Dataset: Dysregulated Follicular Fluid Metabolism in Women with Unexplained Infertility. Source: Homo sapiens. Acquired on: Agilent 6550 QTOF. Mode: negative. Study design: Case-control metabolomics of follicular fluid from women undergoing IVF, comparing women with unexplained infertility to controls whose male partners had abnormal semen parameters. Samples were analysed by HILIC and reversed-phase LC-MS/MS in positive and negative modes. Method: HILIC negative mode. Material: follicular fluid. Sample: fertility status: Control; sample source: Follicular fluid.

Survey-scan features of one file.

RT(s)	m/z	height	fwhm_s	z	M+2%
1335	227.0323	9.1e2	8	-	-
1335	640.9985	8.5e2	52	-	-
1335	707.0044	7.9e2	15	-	-
1335	430.9975	7.2e2	32	-	-
1335	366.9963	6.6e2	14	-	-
1336	295.1310	1.4e3	33	-	-
1336	988.7568	1.0e3	16	-	-
1336	236.0951	1.0e3	25	-	-
1336	599.0053	9.5e2	44	-	-
1336	697.0049	8.9e2	45	-	-
1336	663.0050	8.9e2	66	-	-
1336	576.9998	8.6e2	42	-	-
1336	759.0045	8.2e2	14	-	-
1336	115.9170	7.3e2	14	-	-
1336	438.2741	6.7e2	25	-	-
1337	303.1935	1.4e3	81	-	-
1337	739.0121	8.1e2	35	-	-
1337	877.0089	7.5e2	12	-	-
1337	428.1194	7.4e2	31	-	-
1338	182.9866	1.4e3	89	-	-
1338	373.0887	1.0e3	25	-	-
1338	798.9997	1.0e3	15	-	-
1338	819.0191	1.0e3	25	-	-
1338	703.0063	9.4e2	65	-	-
1338	682.9975	8.7e2	32	-	-
1338	330.0812	8.6e2	32	-	-
1338	609.0018	8.5e2	44	-	-
1338	741.0066	8.4e2	74	-	-
1338	446.9997	8.0e2	13	-	-
1338	504.9959	7.8e2	12	-	-
1338	553.0035	7.5e2	29	-	-
1338	532.9975	6.7e2	25	-	-
1340	611.0033	1.1e3	25	-	-
1340	683.0085	9.9e2	62	-	-
1340	572.9974	8.6e2	10	-	-
1340	548.9956	8.5e2	36	-	-
1340	340.9809	7.5e2	12	-	-
1340	230.9829	7.4e2	24	-	-
1340	482.9934	7.3e2	27	-	-
1340	490.9935	6.7e2	20	-	-
1343	589.0017	1.0e3	76	-	-
1343	574.9968	9.3e2	48	-	-
1343	777.0062	8.6e2	14	-	-
1343	420.9909	8.2e2	11	-	-
1343	573.2539	7.9e2	17	-	-
1343	454.9953	7.5e2	15	-	-
1343	580.9945	7.3e2	18	-	-
1343	920.0247	6.6e2	17	-	-
1346	327.0101	1.1e3	14	-	-
1346	288.9899	9.4e2	39	-	-
1346	763.0104	9.3e2	73	-	-
1346	710.9998	9.1e2	10	-	-
1346	943.0334	7.9e2	13	-	-
1346	691.0006	7.7e2	38	-	-
1346	601.0008	7.4e2	16	-	-
1347	213.0140	1.1e3	14	-	-
1347	701.0062	9.1e2	89	-	-
1347	268.9874	7.9e2	11	-	-
1347	531.0005	7.8e2	35	-	-
1347	667.0171	7.4e2	11	-	-
1347	536.9963	7.1e2	17	-	-
1348	484.9948	8.4e2	22	-	-
1348	921.0083	7.9e2	25	-	-
1349	678.9981	9.2e2	19	-	-
1349	586.9982	8.5e2	19	-	-
1349	448.9967	7.7e2	51	-	-
1349	526.9973	7.6e2	34	-	-
1349	826.0170	7.4e2	17	-	-
1349	564.9946	7.1e2	28	-	-
1349	282.0882	7.0e2	6	-	-
1349	860.0242	7.0e2	33	-	-
1349	651.0119	6.8e2	15	-	-
1349	474.9969	6.8e2	11	-	-
1350	573.2621	1.1e3	32	-	-
1350	278.9834	8.8e2	15	-	-
1350	318.0552	8.7e2	39	-	-
1350	669.0139	7.6e2	13	-	-
1350	557.0048	7.5e2	18	-	-
1350	390.9848	7.3e2	23	-	-
1350	604.9918	7.0e2	27	-	-
1350	514.1968	6.6e2	23	-	-
1354	251.0312	1.2e3	38	-	-
1354	375.0094	1.2e3	9	-	-
1354	787.0085	1.0e3	96	-	-
1354	277.0456	9.2e2	39	-	-
1354	592.9961	9.0e2	24	-	-
1354	542.1964	8.9e2	73	-	-
1354	516.9932	8.0e2	29	-	-
1354	917.0105	8.0e2	10	-	-
1354	444.9933	7.9e2	19	-	-
1354	190.0100	7.5e2	24	-	-
1354	630.9946	6.8e2	21	-	-
1356	590.9938	8.6e2	50	-	-
1356	907.0106	8.3e2	15	-	-
1356	284.7687	6.9e2	16	-	-
1357	190.9530	1.1e3	20	-	-
1357	289.0634	9.5e2	34	-	-
1357	711.0108	8.4e2	11	-	-
1357	388.9875	8.4e2	15	-	-
1357	957.0291	8.4e2	23	-	-
1357	532.9954	7.6e2	21	-	-
1357	964.0283	6.6e2	21	-	-
1358	767.0104	8.5e2	49	-	-
1358	773.0035	8.0e2	15	-	-
1358	238.9911	8.0e2	23	-	-
1358	872.0300	6.4e2	17	-	-
1359	647.0084	8.7e2	13	-	-
1359	896.0256	8.5e2	17	-	-
1359	486.9996	7.1e2	12	-	-
1360	558.9988	9.8e2	64	-	-
1360	895.0205	8.6e2	20	-	-
1360	388.9807	8.4e2	21	-	-
1360	310.9871	8.2e2	9	-	-
1360	612.9969	7.9e2	30	-	-
1360	383.1703	7.7e2	20	-	-
1360	524.9939	6.9e2	16	-	-
1360	821.5507	6.1e2	12	-	-
1363	687.0020	9.1e2	59	-	-
1363	452.9876	8.5e2	19	-	-
1363	414.9931	8.1e2	14	-	-
1363	802.0170	7.3e2	10	-	-
1363	705.0142	7.0e2	11	-	-
1367	330.0786	1.0e3	25	-	-
1367	999.0176	7.8e2	13	-	-
1367	794.5251	6.1e2	15	-	-
1367	916.0254	5.7e2	9	-	-
1368	301.0645	9.0e2	23	-	-
1368	532.9176	8.6e2	36	-	-
1368	945.0308	7.7e2	16	-	-
1371	146.9616	1.3e3	13	-	-
1371	464.9960	9.3e2	24	-	-
1371	504.9954	8.0e2	15	-	-
1372	182.9842	9.5e2	10	-	-
1372	412.9945	8.1e2	23	-	-
1373	332.9922	8.5e2	34	-	-
